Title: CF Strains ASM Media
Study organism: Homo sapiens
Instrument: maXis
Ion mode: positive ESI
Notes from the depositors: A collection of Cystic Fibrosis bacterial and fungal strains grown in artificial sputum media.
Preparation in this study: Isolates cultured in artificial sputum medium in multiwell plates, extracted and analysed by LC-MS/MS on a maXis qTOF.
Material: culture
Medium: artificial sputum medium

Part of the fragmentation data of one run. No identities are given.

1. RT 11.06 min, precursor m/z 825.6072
823.529 / 0.18 | 821.537 / 0.17 | 770.552 / 0.23 | 768.536 / 0.20 | 477.318 / 0.16 | 353.183 / 0.24 | 352.174 / 0.65 | 350.162 / 0.17 | 334.166 / 1.00 | 316.152 / 0.21 | 295.126 / 0.27 | 261.164 / 0.18 | 260.168 / 0.35 | 191.153 / 0.14

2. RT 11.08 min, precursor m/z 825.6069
825.596 / 0.50 | 823.592 / 0.20 | 770.549 / 0.24 | 486.354 / 0.17 | 477.321 / 0.25 | 465.297 / 0.18 | 464.294 / 0.17 | 352.176 / 0.58 | 335.169 / 0.24 | 334.166 / 1.00 | 332.151 / 0.29 | 295.114 / 0.16 | 261.170 / 0.19 | 260.168 / 0.39

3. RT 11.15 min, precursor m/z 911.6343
911.628 / 1.00 | 909.573 / 0.33 | 834.595 / 0.13 | 619.475 / 0.13 | 608.104 / 0.16 | 565.354 / 0.12 | 528.183 / 0.14 | 416.231 / 0.13 | 415.239 / 0.15 | 391.278 / 0.13 | 387.226 / 0.12 | 321.125 / 0.13 | 234.175 / 0.12 | 102.094 / 0.12

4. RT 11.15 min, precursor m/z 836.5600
836.568 / 0.29 | 834.572 / 1.00 | 833.584 / 0.17 | 833.567 / 0.15 | 833.545 / 0.14 | 832.578 / 0.15 | 776.513 / 0.09 | 775.540 / 0.23 | 774.554 / 0.12 | 366.228 / 0.10 | 337.125 / 0.14 | 296.117 / 0.14 | 277.106 / 0.10 | 87.047 / 0.11

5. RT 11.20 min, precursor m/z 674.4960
674.497 / 0.87 | 671.885 / 0.53 | 621.374 / 0.54 | 616.585 / 0.53 | 616.492 / 1.00 | 592.487 / 0.86 | 561.416 / 0.66 | 487.328 / 0.60 | 480.372 / 0.60 | 247.250 / 0.58 | 237.218 / 0.61 | 213.075 / 0.80 | 176.067 / 0.58 | 173.076 / 0.56

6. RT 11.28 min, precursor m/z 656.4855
656.491 / 1.00 | 547.370 / 0.19 | 544.366 / 0.54 | 477.319 / 0.22 | 432.245 / 0.24 | 357.324 / 0.16 | 323.304 / 0.22 | 314.229 / 0.16 | 276.158 / 0.16 | 264.123 / 0.22 | 252.301 / 0.16 | 190.124 / 0.17 | 174.031 / 0.20 | 109.106 / 0.21

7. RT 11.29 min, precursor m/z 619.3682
619.373 / 0.90 | 617.483 / 0.47 | 616.593 / 0.55 | 573.361 / 1.00 | 561.418 / 0.42 | 530.428 / 0.45 | 527.401 / 0.44 | 476.000 / 0.52 | 455.992 / 0.60 | 386.362 / 0.49 | 265.329 / 0.53 | 264.273 / 0.42 | 204.976 / 0.47 | 175.126 / 0.41

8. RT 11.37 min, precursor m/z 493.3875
493.387 / 1.00 | 456.337 / 0.05 | 382.266 / 0.31 | 381.263 / 1.00 | 339.661 / 0.05 | 339.009 / 0.05 | 331.143 / 0.05 | 283.262 / 0.05 | 280.895 / 0.05 | 270.138 / 0.08 | 269.137 / 0.44 | 264.271 / 0.05 | 251.131 / 0.05 | 195.898 / 0.05

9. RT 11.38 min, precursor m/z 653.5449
546.375 / 0.13 | 544.361 / 0.40 | 432.238 / 0.21 | 282.136 / 0.17 | 280.118 / 0.23 | 265.128 / 0.18 | 264.124 / 1.00 | 262.108 / 0.32 | 236.132 / 0.14 | 225.078 / 0.25 | 220.101 / 0.14 | 207.067 / 0.21 | 192.139 / 0.18 | 190.126 / 0.20

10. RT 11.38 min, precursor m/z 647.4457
647.441 / 1.00 | 588.532 / 0.23 | 587.549 / 0.19 | 587.426 / 0.36 | 535.319 / 0.19 | 475.294 / 0.16 | 363.178 / 0.25 | 354.930 / 0.21 | 300.199 / 0.17 | 264.271 / 0.71 | 262.108 / 0.36 | 211.100 / 0.18 | 211.061 / 0.44 | 133.107 / 0.19

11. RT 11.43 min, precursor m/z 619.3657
619.369 / 1.00 | 616.589 / 0.21 | 598.975 / 0.20 | 577.350 / 0.20 | 558.492 / 0.21 | 540.001 / 0.50 | 534.510 / 0.20 | 477.982 / 0.31 | 455.981 / 0.20 | 356.148 / 0.23 | 333.952 / 0.21 | 262.257 / 0.28 | 245.119 / 0.20 | 240.973 / 0.21

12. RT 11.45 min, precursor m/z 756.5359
756.537 / 1.00 | 754.580 / 0.36 | 753.580 / 0.43 | 689.568 / 0.20 | 646.438 / 0.22 | 644.403 / 0.18 | 320.146 / 0.41 | 235.097 / 0.17 | 204.137 / 0.19 | 200.122 / 0.20 | 186.132 / 0.21 | 184.072 / 0.44 | 162.094 / 0.16 | 145.090 / 0.16

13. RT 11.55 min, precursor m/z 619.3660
619.371 / 1.00 | 617.393 / 0.23 | 616.580 / 0.27 | 558.016 / 0.25 | 550.348 / 0.21 | 541.001 / 0.25 | 540.072 / 0.30 | 540.009 / 0.45 | 477.982 / 0.26 | 415.967 / 0.22 | 335.291 / 0.23 | 329.954 / 0.24 | 257.816 / 0.21 | 252.930 / 0.26

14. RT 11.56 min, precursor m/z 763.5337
763.531 / 1.00 | 761.520 / 0.37 | 702.526 / 0.16 | 701.617 / 0.17 | 650.456 / 0.30 | 646.550 / 0.22 | 446.421 / 0.16 | 417.201 / 0.18 | 327.824 / 0.16 | 317.306 / 0.16 | 281.186 / 0.16 | 279.182 / 0.16 | 200.122 / 0.17 | 155.082 / 0.16

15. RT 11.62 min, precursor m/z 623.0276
623.027 / 0.97 | 620.385 / 0.56 | 557.998 / 0.46 | 540.003 / 0.72 | 511.269 / 0.49 | 477.992 / 1.00 | 475.993 / 0.53 | 427.995 / 0.49 | 413.975 / 0.54 | 393.967 / 0.41 | 353.022 / 0.51 | 329.964 / 0.46 | 220.104 / 0.40 | 95.910 / 0.42

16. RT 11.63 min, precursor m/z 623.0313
623.030 / 1.00 | 619.372 / 0.40 | 558.006 / 0.39 | 540.006 / 0.75 | 498.976 / 0.21 | 479.434 / 0.21 | 477.995 / 0.30 | 475.995 / 0.52 | 455.993 / 0.20 | 415.976 / 0.20 | 393.972 / 0.25 | 355.946 / 0.20 | 280.343 / 0.20 | 265.948 / 0.20

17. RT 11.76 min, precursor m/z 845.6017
843.609 / 0.40 | 843.553 / 0.11 | 620.326 / 0.08 | 619.300 / 0.12 | 586.432 / 0.08 | 565.264 / 0.10 | 564.237 / 0.08 | 458.211 / 0.08 | 320.229 / 0.08 | 261.171 / 0.31 | 260.168 / 1.00 | 260.098 / 0.09 | 258.151 / 0.12 | 257.141 / 0.07

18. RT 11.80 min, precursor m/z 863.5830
863.584 / 1.00 | 861.704 / 0.13 | 861.573 / 0.50 | 456.135 / 0.12 | 385.196 / 0.12 | 365.149 / 0.13 | 311.118 / 0.50 | 293.117 / 0.12 | 277.161 / 0.18 | 276.164 / 0.22 | 206.137 / 0.15 | 203.131 / 0.12 | 200.166 / 0.12 | 185.139 / 0.15

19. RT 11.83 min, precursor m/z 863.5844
863.588 / 1.00 | 861.568 / 0.27 | 860.623 / 0.15 | 859.604 / 0.13 | 803.585 / 0.10 | 320.665 / 0.12 | 311.113 / 0.15 | 294.176 / 0.10 | 293.105 / 0.10 | 272.938 / 0.11 | 200.181 / 0.11 | 169.048 / 0.10 | 124.048 / 0.11 | 99.078 / 0.10

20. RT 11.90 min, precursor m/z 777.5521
777.549 / 1.00 | 775.532 / 0.82 | 774.629 / 0.19 | 735.589 / 0.14 | 665.421 / 0.15 | 665.408 / 0.17 | 521.389 / 0.15 | 515.275 / 0.11 | 285.107 / 0.20 | 273.190 / 0.11 | 267.092 / 0.17 | 171.104 / 0.11 | 153.101 / 0.12 | 87.047 / 0.13

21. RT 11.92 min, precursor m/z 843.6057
843.607 / 1.00 | 783.593 / 0.19 | 762.609 / 0.10 | 741.000 / 0.11 | 409.710 / 0.11 | 345.204 / 0.10 | 310.091 / 0.09 | 307.165 / 0.10 | 293.299 / 0.11 | 260.215 / 0.16 | 260.167 / 0.35 | 259.132 / 0.09 | 124.093 / 0.10 | 101.078 / 0.11

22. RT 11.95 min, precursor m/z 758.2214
504.113 / 0.25 | 503.110 / 0.36 | 430.090 / 0.25 | 429.085 / 0.46 | 415.039 / 0.33 | 360.032 / 0.34 | 359.030 / 0.54 | 355.071 / 0.47 | 301.063 / 0.31 | 300.062 / 0.56 | 299.062 / 1.00 | 281.050 / 0.26 | 239.096 / 0.65 | 225.042 / 0.31

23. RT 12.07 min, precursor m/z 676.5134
676.518 / 1.00 | 674.783 / 0.52 | 594.509 / 0.66 | 526.580 / 0.48 | 482.379 / 0.63 | 419.249 / 0.49 | 324.252 / 0.47 | 284.264 / 0.49 | 278.280 / 0.55 | 240.195 / 0.46 | 197.077 / 0.49 | 195.114 / 0.50 | 179.185 / 0.63 | 153.054 / 0.52

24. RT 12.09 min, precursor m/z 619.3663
619.366 / 1.00 | 617.461 / 0.49 | 616.576 / 0.44 | 494.359 / 0.36 | 478.981 / 0.38 | 477.991 / 0.36 | 461.289 / 0.44 | 413.983 / 0.37 | 412.120 / 0.42 | 405.392 / 0.37 | 393.033 / 0.43 | 321.238 / 0.37 | 294.097 / 0.39 | 288.958 / 0.46

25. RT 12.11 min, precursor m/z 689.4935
689.499 / 1.00 | 687.455 / 0.15 | 619.520 / 0.24 | 589.545 / 0.10 | 578.376 / 0.14 | 577.371 / 0.42 | 287.183 / 0.09 | 257.260 / 0.10 | 244.177 / 0.09 | 222.046 / 0.11 | 203.122 / 0.11 | 200.121 / 0.13 | 175.136 / 0.10 | 137.130 / 0.12

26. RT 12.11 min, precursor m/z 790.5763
790.577 / 1.00 | 787.497 / 0.11 | 731.540 / 0.13 | 677.462 / 0.11 | 620.525 / 0.12 | 619.522 / 0.13 | 548.327 / 0.13 | 470.293 / 0.11 | 348.179 / 0.13 | 333.251 / 0.13 | 223.883 / 0.12 | 218.092 / 0.14 | 186.083 / 0.13 | 138.128 / 0.11

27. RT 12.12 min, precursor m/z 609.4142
609.415 / 1.00 | 607.489 / 0.17 | 606.497 / 0.16 | 479.262 / 0.17 | 465.229 / 0.15 | 429.304 / 0.15 | 287.187 / 0.25 | 279.232 / 0.15 | 177.120 / 0.15 | 156.143 / 0.16 | 144.023 / 0.21 | 123.941 / 0.24 | 111.079 / 0.17 | 76.040 / 0.21

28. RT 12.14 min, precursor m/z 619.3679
619.371 / 1.00 | 616.578 / 0.31 | 603.265 / 0.19 | 573.349 / 0.36 | 558.013 / 0.20 | 557.441 / 0.19 | 503.338 / 0.20 | 487.735 / 0.18 | 427.278 / 0.21 | 347.981 / 0.20 | 290.010 / 0.18 | 247.932 / 0.18 | 163.014 / 0.18 | 101.097 / 0.24

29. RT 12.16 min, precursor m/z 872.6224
872.623 / 1.00 | 870.606 / 0.13 | 817.110 / 0.06 | 812.605 / 0.06 | 378.167 / 0.06 | 324.836 / 0.06 | 323.114 / 0.09 | 288.206 / 0.06 | 261.163 / 0.07 | 261.108 / 0.06 | 253.143 / 0.06 | 237.181 / 0.05 | 231.993 / 0.06 | 87.051 / 0.07

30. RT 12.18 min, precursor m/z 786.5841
786.582 / 1.00 | 784.571 / 0.67 | 782.564 / 0.21 | 689.649 / 0.35 | 678.443 / 0.28 | 672.443 / 0.20 | 619.518 / 0.23 | 444.252 / 0.19 | 352.187 / 0.18 | 315.192 / 0.22 | 258.071 / 0.22 | 233.245 / 0.18 | 229.086 / 0.18 | 175.142 / 0.18

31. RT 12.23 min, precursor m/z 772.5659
772.570 / 1.00 | 712.525 / 0.19 | 646.543 / 0.15 | 645.537 / 0.26 | 536.404 / 0.14 | 452.341 / 0.15 | 393.288 / 0.14 | 392.292 / 0.37 | 391.284 / 0.71 | 354.204 / 0.19 | 335.219 / 0.16 | 276.141 / 0.14 | 266.151 / 0.21 | 265.066 / 0.15

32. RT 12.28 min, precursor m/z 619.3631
619.360 / 1.00 | 617.477 / 0.41 | 616.453 / 0.31 | 558.017 / 0.28 | 515.380 / 0.31 | 506.453 / 0.28 | 465.232 / 0.30 | 456.000 / 0.31 | 379.336 / 0.34 | 336.320 / 0.28 | 333.192 / 0.28 | 262.792 / 0.30 | 201.118 / 0.28 | 115.077 / 0.31

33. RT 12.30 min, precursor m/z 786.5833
786.581 / 1.00 | 784.565 / 0.20 | 690.632 / 0.05 | 675.461 / 0.06 | 672.444 / 0.06 | 654.040 / 0.05 | 619.518 / 0.06 | 376.177 / 0.05 | 297.095 / 0.06 | 280.105 / 0.05 | 279.085 / 0.07 | 242.205 / 0.05 | 226.948 / 0.06 | 53.001 / 0.05

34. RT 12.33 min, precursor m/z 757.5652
757.567 / 1.00 | 691.513 / 0.31 | 645.435 / 0.24 | 515.376 / 0.16 | 430.083 / 0.18 | 415.040 / 0.21 | 369.123 / 0.17 | 357.068 / 0.17 | 355.069 / 0.16 | 300.061 / 0.19 | 299.066 / 0.19 | 221.087 / 0.17 | 184.073 / 0.21 | 182.094 / 0.22

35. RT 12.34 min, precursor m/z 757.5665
757.567 / 1.00 | 691.492 / 0.07 | 645.439 / 0.14 | 594.990 / 0.07 | 432.235 / 0.09 | 431.248 / 0.07 | 430.502 / 0.06 | 415.038 / 0.08 | 360.097 / 0.07 | 359.024 / 0.11 | 299.063 / 0.09 | 264.276 / 0.10 | 239.091 / 0.06 | 184.071 / 0.12

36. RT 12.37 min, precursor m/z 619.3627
619.367 / 1.00 | 540.000 / 0.22 | 494.297 / 0.17 | 477.985 / 0.14 | 423.349 / 0.16 | 399.280 / 0.15 | 388.866 / 0.16 | 351.968 / 0.18 | 320.155 / 0.15 | 287.948 / 0.16 | 262.248 / 0.15 | 258.103 / 0.14 | 166.124 / 0.14 | 162.998 / 0.15

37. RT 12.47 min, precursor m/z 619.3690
619.371 / 1.00 | 617.483 / 0.43 | 540.009 / 0.45 | 505.356 / 0.33 | 477.992 / 0.48 | 455.183 / 0.38 | 437.226 / 0.32 | 415.977 / 0.34 | 399.138 / 0.45 | 367.066 / 0.34 | 355.074 / 0.34 | 239.088 / 0.31 | 230.883 / 0.38 | 86.097 / 0.37

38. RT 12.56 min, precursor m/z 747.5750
747.574 / 1.00 | 745.550 / 0.15 | 636.458 / 0.13 | 635.454 / 0.18 | 561.499 / 0.09 | 560.497 / 0.09 | 371.244 / 0.08 | 359.209 / 0.07 | 339.138 / 0.09 | 271.127 / 0.07 | 242.070 / 0.07 | 184.072 / 0.10 | 173.149 / 0.07 | 140.074 / 0.07

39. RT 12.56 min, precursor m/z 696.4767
694.629 / 0.30 | 693.524 / 0.28 | 675.439 / 0.18 | 577.361 / 0.18 | 563.510 / 0.13 | 561.505 / 0.26 | 560.504 / 1.00 | 559.038 / 0.14 | 433.368 / 0.14 | 378.298 / 0.15 | 305.277 / 0.13 | 279.189 / 0.13 | 270.866 / 0.17 | 87.044 / 0.33

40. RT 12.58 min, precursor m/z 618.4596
616.446 / 0.18 | 615.574 / 0.25 | 561.505 / 0.82 | 560.500 / 1.00 | 540.006 / 0.24 | 515.324 / 0.20 | 480.953 / 0.22 | 478.977 / 0.19 | 377.183 / 0.17 | 365.216 / 0.18 | 359.072 / 0.27 | 304.055 / 0.24 | 300.919 / 0.18 | 189.143 / 0.18

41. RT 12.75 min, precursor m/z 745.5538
745.558 / 1.00 | 743.545 / 0.20 | 674.606 / 0.17 | 633.441 / 0.17 | 607.558 / 0.17 | 523.392 / 0.17 | 394.745 / 0.20 | 322.211 / 0.17 | 287.692 / 0.26 | 241.069 / 0.24 | 203.128 / 0.17 | 171.106 / 0.17 | 150.068 / 0.17 | 89.060 / 0.17

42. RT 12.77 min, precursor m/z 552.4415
550.632 / 0.30 | 534.551 / 0.09 | 289.227 / 0.07 | 289.199 / 0.27 | 288.198 / 1.00 | 286.190 / 0.08 | 281.282 / 0.08 | 264.782 / 0.08 | 264.271 / 0.10 | 255.237 / 0.08 | 159.079 / 0.11 | 149.050 / 0.07 | 95.086 / 0.09 | 87.041 / 0.08

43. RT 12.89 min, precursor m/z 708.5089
665.459 / 0.18 | 664.455 / 0.41 | 663.447 / 0.98 | 609.402 / 0.16 | 608.389 / 0.81 | 607.391 / 1.00 | 553.339 / 0.21 | 552.328 / 0.42 | 551.330 / 0.70 | 496.268 / 0.29 | 495.267 / 0.45 | 350.155 / 0.24 | 324.172 / 0.16 | 322.163 / 0.32

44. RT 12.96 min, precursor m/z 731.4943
689.453 / 0.09 | 688.446 / 0.30 | 687.441 / 0.95 | 686.560 / 0.04 | 686.438 / 1.00 | 686.246 / 0.03 | 685.424 / 0.04 | 661.674 / 0.03 | 521.751 / 0.03 | 487.677 / 0.04 | 353.187 / 0.03 | 308.267 / 0.03 | 204.976 / 0.04 | 184.076 / 0.03

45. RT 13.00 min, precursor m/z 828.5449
648.611 / 0.08 | 170.158 / 0.09 | 170.122 / 0.09 | 168.149 / 0.09 | 167.096 / 0.10 | 166.160 / 0.08 | 166.126 / 0.08 | 166.099 / 1.00 | 165.114 / 0.32 | 145.125 / 0.09 | 128.914 / 0.08 | 124.090 / 0.23 | 99.084 / 0.08 | 52.013 / 0.10

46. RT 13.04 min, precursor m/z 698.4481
696.551 / 0.58 | 692.031 / 0.69 | 664.455 / 0.68 | 656.042 / 0.65 | 633.456 / 0.61 | 599.517 / 0.63 | 547.815 / 0.65 | 537.401 / 1.00 | 469.321 / 0.59 | 462.063 / 0.68 | 408.316 / 0.57 | 334.236 / 0.56 | 329.243 / 0.63 | 173.117 / 0.68

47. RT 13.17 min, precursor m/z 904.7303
663.448 / 0.18 | 504.163 / 0.13 | 439.194 / 0.12 | 283.026 / 0.20 | 281.119 / 0.13 | 260.171 / 0.11 | 253.883 / 0.12 | 247.165 / 0.26 | 244.293 / 0.13 | 244.169 / 0.24 | 243.289 / 0.16 | 242.286 / 1.00 | 162.076 / 0.12 | 52.896 / 0.12

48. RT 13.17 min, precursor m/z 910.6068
908.725 / 0.14 | 666.465 / 0.14 | 578.521 / 0.32 | 577.515 / 0.23 | 575.512 / 0.18 | 479.770 / 0.15 | 286.988 / 0.18 | 283.023 / 0.19 | 248.169 / 0.26 | 247.168 / 1.00 | 246.147 / 0.14 | 226.953 / 0.20 | 162.077 / 0.36 | 124.088 / 0.79

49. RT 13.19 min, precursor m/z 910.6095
907.526 / 0.09 | 840.653 / 0.09 | 629.556 / 0.12 | 577.522 / 0.24 | 334.090 / 0.11 | 283.021 / 0.14 | 248.173 / 0.26 | 247.221 / 0.14 | 247.169 / 1.00 | 247.116 / 0.12 | 243.160 / 0.09 | 226.952 / 0.11 | 162.079 / 0.09 | 124.088 / 0.27
